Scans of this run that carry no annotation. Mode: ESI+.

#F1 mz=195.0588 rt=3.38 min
(195.0589, 30) (139.0312, 6) (138.0285, 100) (123.0024, 11) (110.0281, 22) (108.9965, 3) (83.0107, 7)

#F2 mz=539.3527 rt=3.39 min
(410.2389, 8) (409.2360, 31) (382.2423, 6) (381.2378, 27) (297.1458, 8) (296.1430, 36) (268.1457, 12) (227.1522, 6) (199.1528, 14) (183.0463, 7) (155.0472, 6) (131.0784, 5) (87.0519, 6) (86.0476, 100)

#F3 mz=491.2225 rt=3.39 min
(491.2173, 5) (330.1638, 25) (329.1601, 100) (312.1508, 7) (311.1477, 28) (293.1357, 19) (267.1169, 12) (251.0848, 4) (249.1035, 8) (219.1238, 7) (213.0651, 4) (195.0579, 5) (161.0256, 5) (147.0076, 47)

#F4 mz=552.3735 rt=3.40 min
(552.3742, 10) (550.2333, 12) (324.2129, 12) (230.1329, 12) (229.1302, 100) (211.1169, 57) (195.0589, 8) (183.1188, 36) (182.0870, 8) (150.0553, 20) (120.0394, 9) (110.0287, 9) (86.0476, 15) (70.0118, 12)

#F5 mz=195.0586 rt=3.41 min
(195.0589, 31) (139.0314, 7) (138.0284, 100) (123.0021, 12) (110.0281, 21) (108.9959, 3) (83.0114, 5)

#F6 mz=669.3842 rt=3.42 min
(667.2754, 8) (539.2837, 9) (538.2838, 22) (426.1967, 22) (425.1945, 89) (398.2025, 20) (397.1988, 100) (313.1032, 10) (312.1034, 70) (284.1064, 17) (245.1627, 32) (241.0588, 12) (199.1515, 12) (86.0483, 71)

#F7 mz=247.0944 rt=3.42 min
(245.1058, 47) (230.0804, 29) (229.0729, 100) (215.0544, 37) (204.0736, 11) (202.0586, 14) (201.0703, 12) (188.0409, 14) (187.0574, 17) (174.0588, 13) (135.0526, 27) (122.0431, 14) (108.0016, 11) (96.9826, 19)

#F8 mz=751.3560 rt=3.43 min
(751.3558, 100) (749.4301, 3) (749.3466, 3) (749.2983, 2) (748.4243, 4) (748.3723, 2) (748.2664, 1) (249.1000, 1) (248.0983, 2) (247.0952, 5) (229.1291, 1) (145.0129, 1) (126.9984, 1) (85.0155, 1)

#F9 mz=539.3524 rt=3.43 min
(537.3283, 28) (536.3260, 54) (536.2300, 13) (409.2346, 39) (382.2418, 10) (381.2397, 44) (363.2119, 14) (349.1963, 29) (296.1426, 50) (268.1451, 21) (227.1501, 10) (199.1526, 13) (195.0582, 12) (86.0480, 100)

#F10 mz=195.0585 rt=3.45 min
(195.0590, 30) (139.0315, 5) (138.0285, 100) (123.0024, 12) (110.0280, 20) (108.9961, 3) (83.0111, 5)

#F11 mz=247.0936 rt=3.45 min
(245.1050, 88) (230.0805, 51) (229.0724, 100) (215.0541, 28) (213.0738, 15) (204.0548, 16) (201.0748, 37) (187.0554, 14) (176.0387, 13) (174.0595, 14) (160.0401, 13) (135.0528, 29) (91.0070, 17) (80.9828, 12)

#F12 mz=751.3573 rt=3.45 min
(751.3594, 100) (749.4394, 4) (749.3455, 7) (749.2584, 3) (748.4220, 6) (748.3585, 6) (748.2510, 3) (622.3227, 4) (409.2296, 3) (247.0960, 4) (244.0750, 4) (211.1202, 3) (120.0398, 3) (86.0465, 4)

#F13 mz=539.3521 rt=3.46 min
(409.2343, 12) (381.2391, 17) (297.1477, 5) (296.1429, 33) (268.1452, 16) (245.1637, 34) (227.1517, 8) (199.1522, 17) (195.0585, 4) (183.0457, 8) (155.0469, 8) (132.0630, 5) (87.0515, 4) (86.0478, 100)

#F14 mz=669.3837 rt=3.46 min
(667.3181, 26) (666.2755, 19) (538.2836, 31) (426.1975, 23) (425.1930, 100) (409.2365, 28) (398.1981, 20) (397.1975, 88) (338.1929, 42) (312.1022, 74) (284.1060, 20) (245.1631, 33) (163.0057, 22) (86.0478, 96)

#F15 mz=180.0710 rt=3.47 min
(180.0715, 26) (178.0537, 25) (162.0564, 38) (147.0313, 100) (146.0250, 18) (137.0305, 24) (136.0372, 16) (133.0146, 26) (122.0195, 19) (119.0306, 14) (118.0230, 15) (111.0125, 25) (107.9997, 14) (98.9317, 14)

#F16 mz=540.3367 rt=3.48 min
(409.2349, 10) (381.2390, 9) (297.1466, 4) (296.1427, 24) (268.1457, 12) (245.1636, 21) (227.1505, 5) (199.1519, 14) (195.0584, 3) (183.0458, 9) (155.0457, 7) (132.0631, 4) (87.0512, 6) (86.0478, 100)

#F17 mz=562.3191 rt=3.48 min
(562.3215, 100) (560.2788, 4) (560.2219, 5) (450.2349, 13) (449.2308, 53) (403.2215, 8) (358.1851, 5) (336.1393, 17) (245.0920, 11) (227.0885, 5) (207.0858, 13) (195.0585, 4) (120.0396, 4) (86.0481, 3)

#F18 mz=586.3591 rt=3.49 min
(586.3583, 11) (584.2749, 10) (457.2746, 9) (358.1996, 50) (246.1098, 12) (245.1051, 100) (229.1300, 70) (217.1071, 66) (211.1172, 40) (195.0593, 9) (183.1186, 32) (120.0394, 22) (86.0478, 16) (70.0123, 11)

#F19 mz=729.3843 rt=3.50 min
(727.3273, 17) (727.2785, 15) (726.3760, 18) (726.3129, 17) (372.1781, 20) (261.1371, 17) (247.0938, 10) (246.0916, 13) (245.0908, 100) (233.1418, 32) (211.1178, 11) (195.0554, 10) (120.0402, 37) (86.0472, 20)

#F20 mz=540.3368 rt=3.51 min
(538.2514, 6) (538.2112, 7) (409.2337, 11) (381.2384, 13) (296.1437, 18) (268.1427, 12) (245.1630, 20) (227.1519, 7) (199.1526, 15) (195.0590, 9) (183.0449, 7) (120.0408, 6) (87.0508, 7) (86.0477, 100)

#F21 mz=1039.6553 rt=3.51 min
(1039.6504, 100) (1036.5265, 15) (906.6139, 31) (794.5274, 22) (793.5255, 67) (681.4414, 22) (680.4330, 42) (610.3973, 15) (609.3959, 25) (591.3876, 21) (510.3264, 33) (492.3100, 22) (409.2733, 20) (310.1960, 33)

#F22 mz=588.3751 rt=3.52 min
(586.3472, 14) (586.2706, 25) (586.2068, 14) (585.2632, 42) (359.2004, 14) (358.2000, 46) (246.1100, 17) (245.1059, 100) (229.1296, 52) (217.1075, 78) (211.1184, 22) (183.1186, 26) (120.0393, 24) (86.0478, 18)

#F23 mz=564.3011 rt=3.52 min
(562.3193, 100) (562.2323, 10) (561.3307, 17) (561.2543, 9) (450.2314, 13) (449.2289, 56) (336.1368, 19) (245.0909, 29) (227.0880, 9) (207.0844, 34) (195.0578, 10) (120.0394, 10) (110.0285, 8) (86.0477, 10)

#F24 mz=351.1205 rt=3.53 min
(351.1166, 29) (349.1458, 31) (325.1373, 19) (280.1143, 70) (226.0612, 17) (192.0730, 16) (186.0624, 16) (175.0448, 14) (148.0093, 19) (147.0083, 100) (137.0200, 16) (120.0399, 18) (119.0087, 15) (80.9833, 16)

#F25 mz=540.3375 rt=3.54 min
(538.2457, 10) (538.2015, 6) (537.2642, 7) (409.2350, 12) (382.2423, 6) (381.2389, 15) (297.1454, 6) (296.1430, 22) (268.1452, 9) (245.1637, 16) (199.1522, 9) (195.0586, 12) (155.0463, 6) (86.0477, 100)

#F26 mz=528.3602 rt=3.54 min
(342.2322, 5) (341.2293, 25) (324.2161, 7) (323.2171, 23) (306.1903, 5) (305.2067, 7) (282.1251, 8) (195.0590, 4) (172.1202, 12) (171.1172, 100) (170.0851, 4) (155.0896, 10) (154.0877, 88) (153.1036, 4)

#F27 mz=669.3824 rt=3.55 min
(667.3034, 19) (667.2488, 20) (666.3779, 24) (666.3243, 19) (666.2698, 23) (426.1993, 20) (425.1942, 100) (398.2044, 18) (397.1973, 75) (312.1041, 53) (245.1633, 26) (163.0048, 18) (120.0402, 18) (86.0476, 85)

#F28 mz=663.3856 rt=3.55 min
(663.3889, 100) (661.3464, 10) (661.2990, 12) (660.2978, 9) (568.3461, 8) (329.1638, 8) (313.1730, 8) (228.1459, 11) (211.1180, 10) (194.0888, 14) (183.1202, 9) (166.0900, 11) (114.0856, 9) (86.0469, 8)

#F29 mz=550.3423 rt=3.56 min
(550.3435, 100) (548.2983, 2) (548.2464, 4) (547.2942, 3) (547.2424, 4) (547.2032, 2) (364.2161, 12) (363.2136, 60) (209.0993, 3) (208.0902, 3) (195.0581, 6) (193.1035, 2) (150.0562, 4) (120.0397, 5)

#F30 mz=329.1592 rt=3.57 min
(329.1600, 100) (293.1354, 22) (267.1176, 13) (265.1005, 10) (253.1003, 10) (251.0845, 10) (249.1044, 14) (237.1037, 11) (235.0883, 10) (233.0712, 10) (213.0649, 10) (161.0258, 13) (137.0216, 30) (123.0029, 17)

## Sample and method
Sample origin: Pseudomonas fluorescens
Mass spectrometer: impact HD
This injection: time: day 7; extract: 50% methanol in water; material: ground coffee culture extract
Dataset: Paenibacillus and Pseudomonas | coffee culture | MS POS
Keywords: Coffee, Microbial culture
MassIVE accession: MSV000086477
